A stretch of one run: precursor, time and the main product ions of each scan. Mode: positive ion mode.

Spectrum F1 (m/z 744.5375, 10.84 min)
187.0765 164
205.0849 415
223.0951 182
233.0814 202
244.1334 161
251.0901 538
269.1019 999
290.1381 137
305.1719 172
308.1483 287
460.2620 188
572.3873 255
575.3545 139
632.4195 142
684.5106 152
687.4744 211
742.5196 378
744.5345 738

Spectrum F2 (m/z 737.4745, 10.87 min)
161.0861 65
197.1292 67
242.0651 67
244.1333 71
262.1428 76
280.1358 81
290.1404 227
306.1304 71
308.1501 119
309.1544 90
325.1473 79
326.1643 64
420.2622 72
438.2829 124
550.4133 114
735.4458 79
735.4832 90
737.4745 999

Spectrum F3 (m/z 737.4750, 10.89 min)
117.0921 57
189.1270 70
244.1328 98
246.1409 60
262.1404 136
263.1299 58
280.1516 58
306.1426 74
308.1463 352
326.1602 95
327.2177 63
479.2646 81
539.3397 58
550.4048 97
733.4789 78
733.9906 77
735.4633 98
737.4747 999

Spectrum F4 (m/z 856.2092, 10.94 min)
167.0540 238
285.0087 296
299.0622 393
301.0595 317
355.0686 526
356.0700 519
357.0672 753
358.0670 355
359.0276 337
361.0284 273
371.1012 487
372.0997 489
373.0970 655
374.0953 238
445.1176 377
446.1216 245
447.1157 427
856.2068 999

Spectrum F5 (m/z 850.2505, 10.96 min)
167.0549 166
223.0628 291
225.0420 140
281.0503 157
285.0083 282
299.0602 558
303.0185 139
341.0166 195
355.0690 999
356.0689 343
357.0663 183
359.0275 427
360.0264 186
371.0999 817
372.1013 252
373.0890 176
429.0876 141
445.1200 421

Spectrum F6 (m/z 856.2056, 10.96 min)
167.0540 310
223.0624 471
297.0835 318
299.0626 610
300.0613 304
301.0580 316
355.0678 602
356.0670 701
357.0685 999
359.0285 338
361.0224 256
371.1006 447
372.1004 570
373.0968 512
446.1155 328
447.1161 693
854.2463 232
856.2079 777

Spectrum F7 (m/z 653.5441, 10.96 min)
161.0595 218
163.1118 106
179.0696 220
189.0545 162
190.1216 257
197.0791 210
207.0630 366
225.0744 999
243.0869 300
262.1077 141
264.1215 381
280.1166 139
282.1322 272
355.2076 560
356.2081 133
394.2628 151
467.3336 338
579.4587 127

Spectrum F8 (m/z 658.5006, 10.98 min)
151.0751 113
161.0604 120
179.0689 176
197.0808 111
207.0650 273
225.0747 999
226.0809 124
243.0842 187
337.1960 142
355.2107 298
434.2516 146
467.3341 271
489.3165 175
546.3748 293
547.3779 111
549.3338 132
601.4443 148
658.5000 956

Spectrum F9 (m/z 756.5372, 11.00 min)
228.1377 94
246.1486 153
256.1340 99
274.1439 124
292.1512 170
302.1404 177
317.1700 95
320.1485 571
321.1517 162
472.2761 172
473.2739 87
584.3939 358
585.3947 164
644.4125 94
645.4130 155
696.5153 153
697.5194 162
756.5388 999

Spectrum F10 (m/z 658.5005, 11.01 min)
151.0735 106
161.0592 129
179.0688 215
197.0779 154
207.0647 503
225.0754 999
226.0788 168
243.0848 222
337.2036 162
355.2101 138
377.1925 122
432.2298 143
467.3304 309
468.3371 108
489.3174 194
546.3755 217
656.4828 138
658.4998 630

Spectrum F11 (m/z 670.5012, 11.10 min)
121.0669 49
175.1158 50
204.1343 63
334.1239 93
446.2451 287
447.2495 51
507.4057 60
558.3747 292
559.3209 39
559.3761 111
670.5003 999

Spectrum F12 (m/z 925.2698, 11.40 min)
167.0546 183
223.0629 234
225.0422 210
285.0103 220
299.0601 461
341.0167 217
355.0697 999
356.0703 431
357.0667 180
359.0282 495
360.0280 157
371.1000 741
372.1012 292
373.0924 148
429.0869 326
430.0899 128
445.1181 361
925.2684 152

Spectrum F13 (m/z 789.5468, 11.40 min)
130.0515 99
145.0641 91
218.0862 104
233.0839 99
235.0946 121
279.0860 218
297.0964 157
353.1576 91
617.4037 258
618.4054 83
677.4236 142
729.5298 220
730.5208 106
752.0070 82
769.6744 99
786.5815 252
787.5892 119
789.5455 999

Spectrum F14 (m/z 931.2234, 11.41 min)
287.0046 355
299.0594 322
300.0621 453
301.0584 306
355.0680 488
356.0685 677
357.0648 379
358.0692 277
359.0293 295
361.0255 283
362.0234 310
371.1012 439
372.1038 375
373.0974 343
447.1140 314
927.2630 334
929.2254 999
931.2216 734

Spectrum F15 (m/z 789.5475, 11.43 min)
190.0940 114
207.1018 114
217.0827 133
223.0609 82
251.0858 118
279.0846 541
280.0867 88
297.0974 296
565.3068 92
617.4007 168
618.3957 116
677.4288 244
678.4237 128
729.5255 215
730.5359 120
786.5886 318
787.5827 168
789.5468 999

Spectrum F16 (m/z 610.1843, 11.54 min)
149.0446 277
167.0547 381
221.0843 161
239.0930 735
266.9984 229
268.9809 135
282.3154 214
285.0084 395
299.0628 373
300.0597 150
303.0180 245
355.0688 999
356.0709 337
357.0682 203
373.0801 159
418.9947 210
608.6702 160
610.1857 726

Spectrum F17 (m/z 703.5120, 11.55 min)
190.1163 68
233.1423 68
245.1170 73
263.1339 75
279.2000 101
285.0024 69
297.0901 103
299.0631 80
300.0611 87
322.1681 73
371.0924 92
447.2973 75
462.2165 69
462.2890 105
479.2602 178
591.3874 290
592.3864 82
703.5112 999

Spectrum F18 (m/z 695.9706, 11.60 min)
163.0776 138
181.0481 417
181.0853 261
207.0651 118
209.0803 265
225.0793 96
235.0578 255
253.0387 86
253.0696 999
271.0844 148
309.1331 229
439.2690 485
440.2677 80
533.3542 80
551.3930 213
607.4485 114
693.5295 82
693.6102 82

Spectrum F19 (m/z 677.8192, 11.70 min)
117.0909 108
175.1282 62
233.1701 44
244.1579 59
323.2278 60
439.2027 160
495.1887 60
495.2643 611
496.2098 65
496.2690 105
551.3265 690
552.3292 179
607.3937 378
608.3953 166
663.4517 999
664.4591 378
664.5599 74
665.4615 95

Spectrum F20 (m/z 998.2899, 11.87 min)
167.0555 271
223.0633 292
266.9959 153
285.0090 445
297.0805 173
299.0616 605
341.0208 309
355.0698 999
356.0692 399
357.0698 217
359.0275 669
360.0287 258
371.1017 826
372.1036 278
373.0785 250
429.0914 212
445.1204 483
998.2946 179

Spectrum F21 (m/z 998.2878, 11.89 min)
167.0540 168
223.0624 182
266.9964 140
285.0083 216
299.0610 468
300.0618 166
341.0155 200
355.0697 999
356.0700 350
357.0682 212
359.0281 619
360.0288 142
361.0256 136
371.1003 591
372.1010 283
373.0850 175
429.0866 290
445.1197 280

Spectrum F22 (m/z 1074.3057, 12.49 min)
167.0557 148
223.0605 176
224.0649 159
225.0416 183
285.0102 213
299.0602 547
355.0694 999
356.0692 466
357.0678 291
359.0273 469
360.0294 208
361.0278 185
371.0997 611
372.1011 233
429.0891 277
430.0878 147
445.1199 183
1072.3052 160

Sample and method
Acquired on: maXis 4G
Sample: run type: blank; method: maXis 4G, LC-MS/MS
Title: SIO coral
